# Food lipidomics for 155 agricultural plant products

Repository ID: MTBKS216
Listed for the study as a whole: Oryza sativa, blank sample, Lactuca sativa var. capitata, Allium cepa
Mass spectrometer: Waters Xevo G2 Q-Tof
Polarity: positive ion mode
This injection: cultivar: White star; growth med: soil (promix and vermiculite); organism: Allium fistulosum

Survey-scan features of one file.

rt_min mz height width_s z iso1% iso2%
4.92 429.3761 1.1e3 39 - - -
4.92 623.5426 9.2e2 11 - - -
4.92 949.5986 5.9e2 16 - - -
4.92 842.5927 3.0e2 20 - - -
4.94 785.5659 1.6e3 20 - - -
4.94 662.5726 9.8e2 10 - - -
4.94 170.1288 7.0e2 31 - - -
4.94 392.2845 5.3e2 20 - - -
4.94 905.5233 4.4e2 14 - - -
4.94 167.0374 4.3e2 24 - - -
4.96 791.6297 1.7e3 8 - - -
4.96 890.5216 9.6e2 10 - - -
4.96 190.9589 9.4e2 21 - - -
4.99 392.2942 3.9e2 16 - - -
5.02 723.5158 1.1e3 8 - - -
5.02 827.6310 3.9e2 25 - - -
5.02 129.1038 2.8e2 21 - - -
5.05 331.2858 1.5e3 8 - - -
5.05 910.5398 1.5e3 10 - - -
5.05 551.4275 1.2e3 7 - - -
5.05 617.5014 9.8e2 7 - - -
5.05 690.5051 7.9e2 19 - - -
5.05 888.5956 6.0e2 13 - - -
5.05 170.1320 5.6e2 11 - - -
5.08 624.5586 1.7e3 13 - - -
5.08 810.5858 6.9e2 9 - - -
5.12 496.5099 1.5e3 10 - - -
5.12 906.5766 7.9e2 14 - - -
5.12 845.6099 3.4e2 15 - - -
5.12 817.6572 2.8e2 16 - - -
5.19 896.8522 5.9e2 4 - - -
5.19 897.0254 3.0e2 8 - - -
5.21 865.5275 7.0e2 5 - - -
5.22 1341.8211 1.5e3 7 - - -
5.22 149.9280 5.8e2 11 - - -
5.22 895.2005 5.1e2 5 - - -
5.22 896.0845 5.0e2 5 - - -
5.22 895.1546 3.9e2 6 - - -
5.22 981.5353 3.8e2 7 - - -
5.22 1001.4347 3.3e2 6 - - -
5.24 616.2377 3.7e2 10 - - -
5.25 615.2437 8.7e2 10 - - -
5.25 1567.0211 3.6e2 10 - - -
5.27 662.5672 1.5e3 9 - - -
5.27 682.6409 1.2e3 6 - - -
5.27 982.5441 6.5e2 11 - - -
5.27 800.6124 5.0e2 8 - - -
5.27 895.1140 4.8e2 8 - - -
5.29 776.6494 1.7e3 7 - - -
5.29 512.5023 1.3e3 5 - - -
5.29 587.5416 9.7e2 6 - - -
5.29 496.4887 9.3e2 6 - - -
5.29 1019.7467 5.4e2 5 - - -
5.29 916.5403 4.7e2 9 - - -
5.32 888.5562 1.4e3 9 - - -
5.32 789.6244 1.3e3 14 - - -
5.32 845.6149 7.6e2 21 - - -
5.32 716.5315 6.4e2 18 - - -
5.32 551.5083 6.2e2 9 - - -
5.32 763.5829 2.9e2 9 - - -
5.35 787.6054 1.6e3 20 - - -
5.35 467.4836 1.2e3 6 - - -
5.35 569.4327 7.4e2 16 - - -
5.35 789.5804 4.0e2 11 - - -
5.35 691.5167 3.6e2 13 - - -
5.37 576.4973 1.3e3 10 - - -
5.37 977.6018 1.1e3 9 - - -
5.37 147.9332 8.9e2 26 - - -
5.37 580.5452 5.2e2 16 - - -
5.37 493.5015 3.2e2 9 - - -
5.39 828.6494 9.5e2 16 1 56 -
5.39 757.5587 7.1e2 17 - - -
5.39 747.6124 4.0e2 9 - - -
5.39 818.6491 3.0e2 8 - - -
5.41 825.6896 1.2e3 8 - - -
5.41 891.5566 1.0e3 12 - - -
5.41 785.5917 9.9e2 18 - - -
5.41 786.6805 8.3e2 8 - - -
5.41 392.2894 5.4e2 14 - - -
5.41 597.4473 4.5e2 16 - - -
5.44 828.6607 1.6e3 11 - - -
5.44 976.7316 1.4e3 11 - - -
5.44 844.6000 1.2e3 24 - - -
5.48 748.6072 1.3e3 10 - - -
5.48 841.6814 1.1e3 11 - - -
5.48 761.5906 5.8e2 12 1 41 -
5.48 191.1073 3.8e2 11 - - -
5.55 603.5326 1.5e3 7 - - -
5.55 952.5872 1.3e3 11 - - -
5.55 778.5391 3.1e2 19 - - -
5.58 897.5262 1.0e3 15 - - -
5.58 781.5577 8.0e2 8 - - -
5.58 550.4173 7.3e2 7 - - -
5.58 937.5330 6.1e2 7 - - -
5.58 787.5742 5.1e2 14 - - -
5.58 917.5343 4.4e2 18 - - -
5.61 604.5472 6.0e2 12 - - -
5.61 167.0346 5.2e2 24 - - -
5.63 810.6748 1.5e3 12 - - -
5.63 1193.8540 8.3e2 3 - - -
5.63 188.9614 6.2e2 12 - - -
5.63 833.6848 6.0e2 8 - - -
5.63 568.4393 4.6e2 15 - - -
5.63 171.1522 3.8e2 20 - - -
5.64 756.5542 1.4e3 28 1 43 -
5.64 916.5471 1.2e3 10 - - -
5.64 1192.8150 1.0e3 10 - - -
5.64 714.4937 9.2e2 15 - - -
5.64 1576.1659 8.2e2 5 - - -
5.64 425.2889 6.1e2 6 - - -
5.64 569.4256 5.2e2 10 - - -
5.64 819.6492 3.6e2 5 - - -
5.64 997.7543 3.5e2 10 - - -
5.66 785.5812 7.9e2 4 - - -
5.66 397.3839 7.7e2 8 - - -
5.66 1007.7099 6.0e2 4 - - -
5.66 689.4843 3.8e2 20 - - -
5.66 688.5097 3.2e2 10 - - -
5.66 759.6746 3.1e2 5 - - -
5.66 129.1041 3.0e2 15 - - -
5.68 783.5669 1.6e3 42 - - -
5.68 724.6261 1.2e3 5 1 61 -
5.68 761.5795 6.8e2 17 - - -
5.68 870.6523 3.0e2 7 - - -
5.69 873.6476 1.1e3 10 - - -
5.69 706.5787 5.2e2 4 - - -
5.69 707.6051 4.6e2 7 - - -
5.69 845.5942 4.1e2 7 - - -
5.69 576.5140 3.6e2 7 - - -
5.69 629.5519 3.0e2 8 - - -
5.69 882.6644 2.9e2 7 - - -
5.71 756.5475 1.3e3 24 - - -
5.71 804.6717 9.6e2 6 - - -
5.71 568.4288 9.6e2 6 - - -
5.71 858.6104 8.2e2 24 - - -
5.71 870.6037 6.1e2 9 - - -
5.71 688.6309 6.0e2 6 - - -
5.71 704.5982 5.5e2 7 - - -
5.71 805.6546 5.0e2 9 - - -
5.71 706.6071 2.8e2 5 - - -
5.72 338.3422 6.6e2 11 - - -
5.72 875.7386 5.4e2 5 - - -
5.72 715.5057 4.6e2 4 - - -
5.72 907.5075 3.8e2 10 - - -
5.72 1036.8116 3.2e2 5 - - -
5.73 894.6952 1.2e3 3 - - -
5.73 575.5126 8.1e2 7 - - -
5.73 465.4641 7.1e2 7 - - -
5.73 801.6384 3.4e2 6 - - -
5.74 1000.7466 1.4e3 7 1 51 -
5.74 644.6128 1.1e3 5 - - -
5.74 134.0588 1.0e3 4 - - -
5.74 785.5904 1.0e3 12 - - -
5.74 799.6087 8.1e2 5 - - -
5.74 787.5842 6.5e2 11 - - -
5.74 868.6438 6.2e2 6 - - -
5.74 886.5642 5.3e2 5 - - -
5.74 1021.8010 4.1e2 6 - - -
5.74 909.5150 3.2e2 9 - - -
5.76 780.5524 1.3e3 22 - - -
5.76 558.4840 1.0e3 5 - - -
5.76 1047.7755 9.8e2 4 - - -
5.76 1046.7427 9.4e2 5 - - -
5.76 1005.7725 8.1e2 4 1 54 -
5.76 868.6880 5.9e2 7 - - -
5.76 576.4971 4.2e2 10 - - -
5.76 716.5109 4.1e2 17 - - -
5.76 788.5982 3.9e2 13 - - -
5.76 118.0864 2.9e2 25 - - -
5.76 766.6466 2.8e2 8 - - -
5.77 687.6132 6.5e2 5 - - -
5.77 829.6202 5.5e2 5 - - -
5.77 857.6588 4.2e2 10 - - -
5.77 841.6479 3.6e2 6 - - -
5.79 746.5965 8.3e2 7 - - -
5.79 788.6196 6.9e2 11 - - -
5.79 614.5761 6.4e2 4 - - -
5.79 836.6077 6.3e2 6 - - -
5.79 765.6194 5.7e2 12 1 52 -
5.79 897.7020 4.0e2 7 - - -
5.80 617.5641 3.8e2 13 - - -
5.80 171.1485 3.6e2 21 - - -
5.81 448.8385 6.8e2 6 - - -
5.81 834.7114 6.7e2 6 - - -
5.81 915.5767 6.2e2 9 - - -
5.81 541.5211 5.8e2 6 - - -
5.81 908.5127 5.7e2 14 - - -
5.81 1022.8173 4.3e2 9 - - -
5.81 1058.7260 3.3e2 4 - - -
5.81 671.4619 3.0e2 13 - - -
5.82 782.5389 9.6e2 9 - - -
5.82 575.4945 7.2e2 13 - - -
5.82 757.5486 6.9e2 5 - - -
5.82 836.6274 6.9e2 11 - - -
5.82 991.7378 4.8e2 5 - - -
5.84 170.1298 1.1e3 12 - - -
5.84 855.6590 7.6e2 6 - - -
5.84 896.6734 7.1e2 8 1 57 -
5.84 392.2874 6.2e2 10 - - -
5.84 885.5612 4.2e2 11 - - -
